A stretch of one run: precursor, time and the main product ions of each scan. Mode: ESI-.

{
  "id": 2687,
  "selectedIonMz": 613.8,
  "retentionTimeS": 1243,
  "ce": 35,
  "m_z": [271.4,272.2,287.2,296.3,308.5,313.0,339.1,353.4,360.1,404.8,433.2,434.0,458.5,477.5,486.1,494.3,503.3,516.3,522.9,523.7,524.4,532.5,537.1,554.2,556.0,567.1,570.6,575.4,577.6,585.2,595.3],
  "intensity": [101,632,76,152,634,808,100,334,111,135,676,588,220,118,545,146,160,324,785,203,248,240,400,225,126,999,819,496,607,129,454]
}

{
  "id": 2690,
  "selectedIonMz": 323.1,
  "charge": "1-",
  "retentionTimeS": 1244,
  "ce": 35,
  "m_z": [95.0,100.9,109.0,112.9,114.9,119.0,125.0,128.9,130.9,137.1,143.0,153.0,155.1,159.0,160.9,167.0,173.0,176.8,179.0,184.8,197.1,203.1,211.3,215.1,221.0,233.0,235.1,245.2,247.1,250.9,257.1,263.0,275.1,277.1,293.2,305.1],
  "intensity": [10,217,14,328,40,69,64,32,61,12,285,21,24,36,999,52,18,18,160,13,30,117,12,64,168,756,38,33,17,31,13,59,59,117,57,441]
}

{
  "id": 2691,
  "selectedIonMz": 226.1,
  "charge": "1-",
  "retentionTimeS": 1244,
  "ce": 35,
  "m_z": [128.1,153.8,161.9,165.0,179.1,180.0,182.1,184.4,196.1,208.2],
  "intensity": [17,20,22,11,261,999,45,10,11,10]
}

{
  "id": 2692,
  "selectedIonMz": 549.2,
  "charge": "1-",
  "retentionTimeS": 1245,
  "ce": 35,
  "m_z": [370.2,504.1,504.8],
  "intensity": [16,999,18]
}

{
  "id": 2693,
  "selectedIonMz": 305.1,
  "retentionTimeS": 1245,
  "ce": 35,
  "m_z": [97.0,99.0,100.8,111.0,113.0,114.9,123.1,125.0,127.0,129.1,130.8,134.9,141.1,142.9,154.9,159.0,161.0,171.0,177.1,178.8,185.0,187.1,197.0,199.1,215.0,217.2,227.1,233.0,243.1,245.1,259.1,261.0,274.1,275.2,277.1,287.1],
  "intensity": [116,146,145,218,400,145,116,399,103,122,106,101,217,770,229,115,497,252,176,288,278,121,437,139,707,174,179,203,140,639,371,138,215,186,212,999]
}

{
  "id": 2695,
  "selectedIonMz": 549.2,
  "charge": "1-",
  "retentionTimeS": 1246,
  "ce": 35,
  "m_z": [503.3],
  "intensity": [999]
}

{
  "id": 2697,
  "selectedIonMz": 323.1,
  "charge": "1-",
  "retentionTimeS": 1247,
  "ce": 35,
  "m_z": [97.0,98.9,100.9,111.0,112.9,115.0,119.0,124.9,129.0,130.9,138.9,143.0,148.9,155.0,157.0,158.9,161.0,163.0,167.1,179.0,181.1,185.1,197.1,203.1,215.0,221.1,233.0,235.1,245.1,251.1,257.0,263.0,275.2,277.0,293.1,305.1],
  "intensity": [17,20,141,12,450,16,70,70,14,56,18,270,28,44,17,29,999,14,44,127,19,35,33,133,52,222,837,55,49,57,18,58,63,93,73,458]
}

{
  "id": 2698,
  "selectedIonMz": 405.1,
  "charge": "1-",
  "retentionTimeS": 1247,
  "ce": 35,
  "m_z": [124.2,141.0,146.9,151.1,163.2,179.0,180.9,199.0,209.4,212.9,223.1,224.0,225.1,231.2,256.6,270.8,279.2,285.0,290.9,296.5,307.0,309.1,313.0,315.2,330.9,342.2,343.2,344.9,359.1,361.4,367.2,369.1,385.2,386.7,387.3],
  "intensity": [117,161,255,93,400,132,156,117,54,71,230,108,826,150,72,167,198,578,184,93,76,153,382,738,174,88,154,983,999,156,219,433,144,264,655]
}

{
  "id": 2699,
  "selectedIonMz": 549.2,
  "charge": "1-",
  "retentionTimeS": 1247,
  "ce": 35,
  "m_z": [370.2,460.2,503.4,504.3,532.2,533.1],
  "intensity": [23,17,107,999,12,15]
}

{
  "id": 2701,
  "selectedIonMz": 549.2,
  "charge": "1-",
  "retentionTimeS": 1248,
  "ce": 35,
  "m_z": [341.0,503.2],
  "intensity": [12,999]
}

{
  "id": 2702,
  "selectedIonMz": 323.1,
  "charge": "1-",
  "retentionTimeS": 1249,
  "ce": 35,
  "m_z": [97.1,99.0,101.0,111.0,113.0,118.9,125.0,126.9,129.0,130.9,139.1,141.0,143.0,151.1,155.1,158.9,161.0,167.0,173.0,179.0,185.0,191.2,197.0,203.0,215.1,221.1,233.1,235.1,245.0,251.1,263.0,275.1,277.1,279.1,293.2,305.2],
  "intensity": [18,13,155,29,304,77,99,17,24,63,17,14,289,15,51,35,999,39,13,208,29,23,51,171,67,194,895,55,26,17,44,83,133,38,90,565]
}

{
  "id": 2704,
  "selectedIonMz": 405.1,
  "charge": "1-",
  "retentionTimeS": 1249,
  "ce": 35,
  "m_z": [135.1,137.0,155.2,161.1,162.1,163.1,165.0,183.2,203.0,225.1,236.1,243.1,271.8,279.0,284.3,291.2,293.2,294.6,307.3,309.3,314.4,315.2,323.0,329.1,331.7,341.1,342.0,345.0,356.1,357.3,359.1,361.3,369.2,376.9,385.0,387.2],
  "intensity": [94,55,62,45,51,32,46,41,51,529,157,160,133,198,35,61,77,160,133,85,41,121,96,30,30,127,54,380,79,194,999,214,34,89,144,247]
}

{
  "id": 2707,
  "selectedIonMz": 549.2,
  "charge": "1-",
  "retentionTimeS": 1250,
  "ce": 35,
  "m_z": [340.9,503.3],
  "intensity": [13,999]
}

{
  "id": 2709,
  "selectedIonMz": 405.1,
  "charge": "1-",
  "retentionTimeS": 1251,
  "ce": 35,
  "m_z": [118.9,125.0,141.0,145.0,151.1,152.8,199.3,208.9,213.3,215.0,225.2,243.0,253.3,279.2,280.0,284.7,291.0,299.2,305.3,315.2,317.2,326.9,331.1,332.8,345.3,351.0,358.4,359.2,359.8,360.9,373.1,374.8,377.1,385.2,387.3],
  "intensity": [42,118,51,82,63,109,45,31,94,32,197,85,69,183,278,142,49,197,80,193,67,184,117,246,289,36,335,999,93,179,67,132,32,39,359]
}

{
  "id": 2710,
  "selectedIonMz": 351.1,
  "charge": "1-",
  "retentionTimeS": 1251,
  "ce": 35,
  "m_z": [125.0,142.9,171.0,179.0,275.0,305.1,307.0,323.1],
  "intensity": [10,19,18,20,12,999,11,80]
}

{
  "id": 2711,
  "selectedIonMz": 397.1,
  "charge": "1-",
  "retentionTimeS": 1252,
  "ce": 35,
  "m_z": [136.7,146.9,163.0,167.1,179.1,203.0,208.1,219.0,223.2,231.0,237.5,255.0,261.1,270.3,279.0,281.3,284.0,298.7,302.2,309.2,323.2,324.5,325.2,326.0,327.4,337.0,352.6,353.2,355.1,363.2,366.2,368.5,380.2],
  "intensity": [27,70,45,29,24,36,49,31,19,40,40,34,53,46,118,68,136,46,45,201,984,100,497,27,37,50,179,999,45,48,22,38,158]
}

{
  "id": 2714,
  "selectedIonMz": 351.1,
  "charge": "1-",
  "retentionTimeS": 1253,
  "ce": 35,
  "m_z": [142.9,161.0,178.9,215.1,245.1,261.1,275.0,287.0,291.2,305.1,307.1,323.1],
  "intensity": [19,17,34,13,11,15,10,19,11,999,13,64]
}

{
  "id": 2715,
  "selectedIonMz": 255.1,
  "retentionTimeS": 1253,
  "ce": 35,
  "m_z": [74.9,88.9,113.0,119.0,143.1,149.0,161.0,179.0,195.1,209.0,211.2,227.1],
  "intensity": [180,12,11,11,27,15,38,999,14,18,53,10]
}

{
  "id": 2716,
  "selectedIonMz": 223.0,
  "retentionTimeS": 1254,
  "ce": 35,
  "m_z": [136.0,149.0,151.0,158.5,161.0,163.1,165.0,177.0,179.0,193.0,195.2,202.9,205.0],
  "intensity": [57,44,237,33,50,114,91,999,58,195,101,303,51]
}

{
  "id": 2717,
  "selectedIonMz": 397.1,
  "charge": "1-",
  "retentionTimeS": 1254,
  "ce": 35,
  "m_z": [147.1,153.0,177.0,179.2,208.2,226.0,252.1,253.1,262.3,263.0,277.4,279.4,281.2,286.9,291.0,293.1,299.4,304.7,307.3,309.2,315.1,320.5,323.1,324.1,325.3,327.4,330.8,352.1,353.1,354.2,355.2,357.2,368.3,369.2,370.7,381.1],
  "intensity": [33,74,132,87,20,23,33,25,41,43,84,47,43,36,58,55,115,21,52,460,40,30,999,69,567,22,24,62,855,124,87,40,78,114,87,337]
}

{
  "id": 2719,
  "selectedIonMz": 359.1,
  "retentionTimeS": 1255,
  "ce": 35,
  "m_z": [106.6,109.1,113.1,118.8,125.0,131.0,135.2,149.0,159.2,161.0,177.2,179.0,188.9,191.2,192.0,195.1,196.3,197.2,201.1,217.1,222.3,239.1,253.0,269.1,288.6,293.3,297.0,299.1,313.3,315.0,318.5,321.9,323.1,329.3,340.4,341.3],
  "intensity": [25,48,30,45,24,77,24,75,24,67,90,999,30,24,73,28,27,47,51,28,36,65,40,90,23,39,78,94,153,118,42,76,501,111,125,282]
}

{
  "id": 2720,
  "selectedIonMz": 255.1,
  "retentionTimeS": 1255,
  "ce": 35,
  "m_z": [74.9,118.9,143.1,160.9,165.1,179.0,195.0,209.1,211.1,212.9,237.1],
  "intensity": [204,35,25,49,18,999,17,11,56,11,17]
}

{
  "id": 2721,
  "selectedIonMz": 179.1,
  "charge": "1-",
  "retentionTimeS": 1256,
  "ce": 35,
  "m_z": [87.1,87.8,88.7,90.0,94.2,107.5,114.0,119.1,119.9,130.9,134.1,136.0,144.1,150.2,151.9,162.1,163.2],
  "intensity": [182,47,266,63,63,72,299,457,416,42,111,999,691,144,91,355,504]
}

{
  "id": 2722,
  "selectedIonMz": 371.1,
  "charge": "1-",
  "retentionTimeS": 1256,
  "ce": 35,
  "m_z": [245.3,295.0,323.2,325.1,353.1],
  "intensity": [13,11,111,999,28]
}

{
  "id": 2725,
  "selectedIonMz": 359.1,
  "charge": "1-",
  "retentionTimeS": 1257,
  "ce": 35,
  "m_z": [110.9,120.6,126.9,151.1,161.0,163.0,165.0,177.3,178.9,186.1,205.1,208.8,215.1,222.1,233.4,243.3,251.2,257.1,259.2,261.1,269.1,278.4,282.9,286.1,287.2,297.3,299.1,303.3,310.9,313.1,315.0,316.3,323.2,323.8,331.2,341.3],
  "intensity": [55,46,39,36,82,69,66,34,999,60,104,75,47,39,67,55,95,68,78,135,131,124,82,89,38,166,73,44,83,292,363,66,560,43,47,552]
}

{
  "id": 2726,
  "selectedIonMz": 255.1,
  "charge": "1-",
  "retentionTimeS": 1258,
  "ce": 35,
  "m_z": [75.0,88.9,113.1,119.0,143.0,161.0,179.0,195.1,211.1,227.2,237.2],
  "intensity": [211,19,10,16,28,41,999,20,26,11,28]
}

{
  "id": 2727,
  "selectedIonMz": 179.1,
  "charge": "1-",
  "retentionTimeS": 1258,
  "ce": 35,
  "m_z": [72.0,89.9,102.0,108.2,113.7,119.0,120.0,136.0,136.8,138.2,144.1,152.0,162.1,163.0],
  "intensity": [118,58,56,56,50,128,280,420,285,367,112,660,999,959]
}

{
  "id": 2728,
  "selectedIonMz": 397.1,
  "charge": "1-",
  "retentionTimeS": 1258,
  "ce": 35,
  "m_z": [140.9,151.9,184.1,219.2,221.2,235.0,256.0,263.1,276.9,279.2,290.1,295.2,297.3,301.2,304.7,305.3,309.0,311.1,311.8,321.1,323.0,323.7,325.2,335.3,339.1,353.1,354.8,365.0,369.3,372.0,381.3],
  "intensity": [50,91,34,17,38,29,33,31,19,83,48,16,93,48,25,13,257,35,18,49,748,44,787,29,53,999,45,19,16,59,97]
}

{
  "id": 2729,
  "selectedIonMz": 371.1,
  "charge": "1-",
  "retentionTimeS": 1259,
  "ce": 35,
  "m_z": [191.0,323.2,324.3,325.1,327.2,353.3],
  "intensity": [14,157,116,999,11,33]
}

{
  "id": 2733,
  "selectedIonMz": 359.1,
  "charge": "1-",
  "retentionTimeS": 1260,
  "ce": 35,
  "m_z": [112.9,123.0,148.9,158.7,159.9,161.0,172.9,178.9,188.1,196.2,213.2,215.1,223.2,225.8,230.1,236.9,238.2,241.0,242.5,247.1,251.0,257.9,259.2,269.0,299.4,313.0,315.3,323.2,331.2,340.4],
  "intensity": [64,36,28,53,38,71,19,999,40,21,30,70,62,34,65,29,77,68,128,45,52,137,25,17,71,156,72,249,197,74]
}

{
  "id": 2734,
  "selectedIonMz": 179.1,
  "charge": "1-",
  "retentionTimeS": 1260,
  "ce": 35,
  "m_z": [72.0,86.9,89.9,107.1,108.1,114.0,118.8,120.0,126.0,130.8,131.9,134.1,136.1,143.8,150.2,151.9,161.8,162.9],
  "intensity": [95,240,913,92,107,322,189,61,123,42,129,86,875,654,129,221,999,723]
}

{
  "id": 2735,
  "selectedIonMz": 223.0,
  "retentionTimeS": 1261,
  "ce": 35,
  "m_z": [149.0,151.0,163.0,177.0,179.2,193.0,203.2,205.0],
  "intensity": [45,323,83,999,403,237,97,66]
}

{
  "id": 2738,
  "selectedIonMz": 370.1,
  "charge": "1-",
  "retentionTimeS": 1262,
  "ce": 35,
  "m_z": [200.0,323.1,324.1,353.2],
  "intensity": [10,157,999,23]
}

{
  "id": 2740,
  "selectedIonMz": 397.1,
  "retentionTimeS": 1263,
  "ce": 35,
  "m_z": [142.9,306.6,307.2,323.2,340.2,351.1,353.1,369.2,377.1,379.1],
  "intensity": [22,17,24,999,12,600,12,36,12,23]
}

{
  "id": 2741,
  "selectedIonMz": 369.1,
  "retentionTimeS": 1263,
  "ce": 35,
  "m_z": [323.1],
  "intensity": [999]
}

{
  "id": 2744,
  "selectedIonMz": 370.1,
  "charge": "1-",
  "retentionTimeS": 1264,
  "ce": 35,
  "m_z": [161.0,323.2,324.2,353.1],
  "intensity": [12,254,999,11]
}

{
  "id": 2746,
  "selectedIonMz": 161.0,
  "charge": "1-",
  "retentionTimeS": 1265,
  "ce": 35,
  "m_z": [57.0,58.9,70.8,72.9,74.9,76.7,83.0,84.7,87.0,88.8,96.9,99.0,100.9,113.0,117.1,125.0,131.0,132.9,143.0],
  "intensity": [61,40,26,100,32,14,97,63,33,72,32,999,491,584,72,38,251,52,599]
}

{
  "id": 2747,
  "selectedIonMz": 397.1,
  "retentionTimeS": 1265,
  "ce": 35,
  "m_z": [161.1,178.8,253.1,323.2,351.0,361.1,366.6,369.1],
  "intensity": [11,16,15,999,503,17,15,24]
}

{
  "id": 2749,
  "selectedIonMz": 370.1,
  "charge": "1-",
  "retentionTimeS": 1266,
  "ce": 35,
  "m_z": [323.1,324.2,352.6],
  "intensity": [394,999,15]
}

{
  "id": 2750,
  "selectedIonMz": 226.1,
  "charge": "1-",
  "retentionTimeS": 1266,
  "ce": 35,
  "m_z": [112.1,153.8,164.1,178.9,180.0,182.0,196.1,198.8,208.1],
  "intensity": [17,49,17,173,999,103,20,50,19]
}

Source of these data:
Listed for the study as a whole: food metagenome, blank sample
Mass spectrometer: LTQ-FT (Thermo Fisher Scientific)
This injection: food: Honey; organism: food metagenome
Dataset: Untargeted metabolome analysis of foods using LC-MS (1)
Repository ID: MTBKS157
